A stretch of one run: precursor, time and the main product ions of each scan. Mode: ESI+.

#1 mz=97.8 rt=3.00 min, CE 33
strong (>30%): 97.9
weak (<5%): 55.0 68.9 70.0

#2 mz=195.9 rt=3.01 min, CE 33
strong (>30%): 164.0 178.0
medium (5-30%): 163.1 177.1
weak (<5%): 88.9 134.1 149.1 150.1 155.1 167.1 179.1 181.0 181.8

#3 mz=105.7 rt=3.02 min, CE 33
strong (>30%): 105.9
weak (<5%): 60.0 72.9 87.9 89.0

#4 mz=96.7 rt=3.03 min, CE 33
strong (>30%): 96.9
weak (<5%): 69.0

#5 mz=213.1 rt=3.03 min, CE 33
strong (>30%): 154.0 181.0 195.0
medium (5-30%): 128.0 153.0 166.1 167.0 169.1 171.1 177.2 180.0 183.5 184.2 185.1 194.1 196.0 197.1
weak (<5%): 87.8 90.7 94.9 102.0 125.0 130.1 133.0 156.9 182.0 198.6 212.7

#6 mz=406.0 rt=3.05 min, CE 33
strong (>30%): 209.1 227.0
medium (5-30%): 389.0
weak (<5%): 133.0 151.0 167.1 173.1 175.2 191.0 244.0 361.7 374.3

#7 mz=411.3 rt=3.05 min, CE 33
strong (>30%): 203.0 249.2 327.2 355.3 393.4
medium (5-30%): 175.1 185.0 201.1 202.1 204.1 231.2 250.3 291.4 321.1 322.1 328.5 351.4 354.3 356.4 365.5 366.5 367.4 375.1 379.6 394.4
weak (<5%): 339.8 353.3 395.8

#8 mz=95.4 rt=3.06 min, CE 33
strong (>30%): 94.9

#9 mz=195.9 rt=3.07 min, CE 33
strong (>30%): 163.9
medium (5-30%): 163.2 178.0
weak (<5%): 150.1 177.0 178.9 181.1 181.7

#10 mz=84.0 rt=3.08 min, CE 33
strong (>30%): 83.8
weak (<5%): 56.1

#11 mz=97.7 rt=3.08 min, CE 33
strong (>30%): 97.8
weak (<5%): 68.9

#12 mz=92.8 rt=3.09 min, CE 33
strong (>30%): 93.0
weak (<5%): 60.9 74.0 74.9

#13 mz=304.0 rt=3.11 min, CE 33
strong (>30%): 287.0
medium (5-30%): 199.0 286.4
weak (<5%): 111.0 271.0 272.0 274.2 285.3

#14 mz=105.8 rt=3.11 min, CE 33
strong (>30%): 105.8
medium (5-30%): 87.9
weak (<5%): 60.0 72.9 86.9 89.0

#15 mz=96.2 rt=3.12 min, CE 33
strong (>30%): 94.9 95.9

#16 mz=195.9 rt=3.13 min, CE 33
strong (>30%): 164.0
medium (5-30%): 163.2 181.6
weak (<5%): 149.0 177.1 178.0 179.1

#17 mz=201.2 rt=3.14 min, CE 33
strong (>30%): 184.2
weak (<5%): 71.9 154.1 169.0 183.1 185.1

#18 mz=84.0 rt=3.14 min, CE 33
strong (>30%): 83.8
weak (<5%): 82.8

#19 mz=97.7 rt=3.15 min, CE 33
strong (>30%): 97.9
weak (<5%): 68.9

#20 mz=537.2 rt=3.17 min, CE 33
strong (>30%): 375.2 519.2
medium (5-30%): 343.1 357.3
weak (<5%): 204.0 281.3 282.2 298.8 301.2 487.4 503.0 504.2 505.4 520.0

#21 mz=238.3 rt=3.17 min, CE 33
strong (>30%): 95.9 109.9 220.1
medium (5-30%): 192.1 202.1 221.1
weak (<5%): 97.0 107.9 111.0 119.0 121.2 122.0 147.0 159.0 161.1 174.3 175.2 177.2 191.1 193.1 203.3 205.6 206.4 207.3 210.2

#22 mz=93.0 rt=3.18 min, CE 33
strong (>30%): 92.9
weak (<5%): 60.8 81.0

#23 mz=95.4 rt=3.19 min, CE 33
strong (>30%): 94.9

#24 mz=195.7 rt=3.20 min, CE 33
strong (>30%): 163.8
medium (5-30%): 163.1 181.6
weak (<5%): 167.0 177.1 178.0 179.1

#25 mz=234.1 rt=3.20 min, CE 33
strong (>30%): 217.0

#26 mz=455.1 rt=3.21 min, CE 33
strong (>30%): 239.0

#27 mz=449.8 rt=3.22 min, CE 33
strong (>30%): 233.0 258.3 280.8 295.3 311.0 340.7 357.8 359.3 384.3 392.0 405.4 417.3 418.0 420.1 430.7 431.5 433.3
medium (5-30%): 285.2 286.3 301.4 339.8 380.2 387.2 388.3 403.3 404.3 413.1 426.7

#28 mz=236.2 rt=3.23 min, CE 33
strong (>30%): 218.2 219.1
medium (5-30%): 217.3

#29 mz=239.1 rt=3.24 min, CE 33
strong (>30%): 197.1 206.1 220.4 221.1 222.2
medium (5-30%): 90.8 104.9 119.1 132.9 139.0 148.2 151.0 163.1 164.0 188.1 192.0 193.2 194.1 195.1 207.0 208.0 209.4 210.2 211.2 212.3 223.5 224.2 225.1

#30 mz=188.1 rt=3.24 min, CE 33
strong (>30%): 170.1
weak (<5%): 155.0 171.0

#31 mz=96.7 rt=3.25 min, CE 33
strong (>30%): 96.9
weak (<5%): 68.9

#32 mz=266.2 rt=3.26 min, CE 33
strong (>30%): 231.1

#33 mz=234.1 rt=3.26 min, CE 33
strong (>30%): 217.2

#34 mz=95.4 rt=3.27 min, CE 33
strong (>30%): 94.9 95.9
medium (5-30%): 93.9

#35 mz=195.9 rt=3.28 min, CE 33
strong (>30%): 164.0
medium (5-30%): 163.2
weak (<5%): 167.0 176.2 177.1 178.0 179.1 181.7

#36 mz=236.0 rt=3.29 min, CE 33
strong (>30%): 159.0
medium (5-30%): 218.7
weak (<5%): 217.9

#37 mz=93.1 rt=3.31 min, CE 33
strong (>30%): 93.0
weak (<5%): 61.0

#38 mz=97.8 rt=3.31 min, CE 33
strong (>30%): 97.9
weak (<5%): 69.0

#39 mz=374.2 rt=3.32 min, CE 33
strong (>30%): 127.0 321.1 338.5 339.2
medium (5-30%): 171.0 189.1 195.0 199.1 217.0 231.0 235.1 248.3 249.0 266.1 303.2 320.4
weak (<5%): 109.0 129.0 145.0 149.1 157.1 175.0 181.1 212.9 229.0 234.4 247.0 357.3

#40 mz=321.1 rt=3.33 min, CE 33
strong (>30%): 181.9
medium (5-30%): 303.1
weak (<5%): 164.1 301.7 302.3 304.3

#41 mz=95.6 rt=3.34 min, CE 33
strong (>30%): 94.9 95.9

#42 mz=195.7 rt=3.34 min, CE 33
strong (>30%): 163.9
medium (5-30%): 163.1 177.0 178.0
weak (<5%): 110.0 154.2 167.0 179.0 181.0 181.9

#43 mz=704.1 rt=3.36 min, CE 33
strong (>30%): 524.5 686.2
medium (5-30%): 542.0
weak (<5%): 492.3 595.2 654.5

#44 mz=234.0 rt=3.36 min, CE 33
strong (>30%): 217.0
weak (<5%): 198.0 215.1 216.2

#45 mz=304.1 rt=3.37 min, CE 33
strong (>30%): 286.8
medium (5-30%): 199.1 285.6
weak (<5%): 111.0 257.0

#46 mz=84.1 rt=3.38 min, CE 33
strong (>30%): 83.8

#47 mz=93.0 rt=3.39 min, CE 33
strong (>30%): 93.1
weak (<5%): 61.0 85.0 90.7

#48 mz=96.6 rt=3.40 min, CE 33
strong (>30%): 96.9
weak (<5%): 69.0

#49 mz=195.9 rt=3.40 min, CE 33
strong (>30%): 163.9
medium (5-30%): 163.1 177.1
weak (<5%): 178.1 179.1 181.8

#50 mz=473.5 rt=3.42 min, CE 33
strong (>30%): 163.0
medium (5-30%): 163.9 375.3
weak (<5%): 275.3

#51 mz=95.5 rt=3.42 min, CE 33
strong (>30%): 94.8 95.9

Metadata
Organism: Nicotiana tabacum
This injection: method: LC-MS positive ion mode, Thermo LTQ; material: leaf; strain: White Burley
Project: M-CMV infected Nicotiana tabacum
